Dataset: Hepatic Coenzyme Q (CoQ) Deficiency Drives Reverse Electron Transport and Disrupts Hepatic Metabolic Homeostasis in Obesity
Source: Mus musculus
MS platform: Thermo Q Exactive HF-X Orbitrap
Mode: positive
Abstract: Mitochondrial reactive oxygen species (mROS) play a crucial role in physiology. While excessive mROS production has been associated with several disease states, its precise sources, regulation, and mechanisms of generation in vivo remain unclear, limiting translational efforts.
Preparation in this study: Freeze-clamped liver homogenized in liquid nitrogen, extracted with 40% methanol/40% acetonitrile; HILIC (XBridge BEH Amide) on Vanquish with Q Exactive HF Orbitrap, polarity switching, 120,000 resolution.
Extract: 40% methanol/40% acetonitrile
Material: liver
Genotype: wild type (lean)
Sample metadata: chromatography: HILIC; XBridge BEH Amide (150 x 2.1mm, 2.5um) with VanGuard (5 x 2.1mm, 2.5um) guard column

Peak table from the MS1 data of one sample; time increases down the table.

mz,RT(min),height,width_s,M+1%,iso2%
201.117,5.84,1.9e5,5,-,-
228.080,5.84,1.8e5,7,-,-
179.035,5.84,1.5e5,7,-,-
307.028,5.84,1.4e5,5,-,-
360.959,5.84,1.3e5,7,-,-
130.087,5.84,4.8e4,5,-,-
202.969,5.86,2.4e5,5,-,-
284.060,5.86,1.9e5,5,-,-
305.045,5.86,1.5e5,4,-,-
340.882,5.86,1.2e5,8,-,-
336.918,5.86,6.0e4,12,-,-
80.952,5.86,3.2e4,8,-,-
356.855,5.88,2.4e5,8,-,-
454.832,5.88,1.8e5,8,-,-
496.900,5.88,1.4e5,8,-,-
516.973,5.88,1.1e5,5,-,-
470.864,5.88,6.8e4,6,-,-
367.155,5.88,6.6e4,16,-,-
409.272,5.88,6.4e4,10,28,-
432.842,5.88,6.3e4,9,-,-
262.948,5.88,6.2e4,6,-,-
429.240,5.88,6.0e4,12,-,-
237.979,5.88,5.8e4,12,-,-
456.830,5.88,5.6e4,6,-,-
614.950,5.88,4.8e4,5,-,-
374.809,5.88,4.8e4,6,-,-
518.970,5.88,4.6e4,6,-,-
122.965,5.88,4.4e4,13,-,-
530.818,5.88,4.3e4,8,-,-
361.920,5.88,4.0e4,6,-,-
497.236,5.88,3.8e4,10,-,-
138.919,5.88,3.4e4,9,-,-
314.897,5.88,3.1e4,8,-,-
112.896,5.88,2.8e4,8,-,-
209.105,5.88,2.4e4,9,-,-
99.532,5.88,2.3e4,37,-,-
472.804,5.90,2.3e5,6,-,-
588.861,5.90,2.2e5,6,-,-
486.838,5.90,2.1e5,6,-,-
584.815,5.90,1.9e5,5,-,-
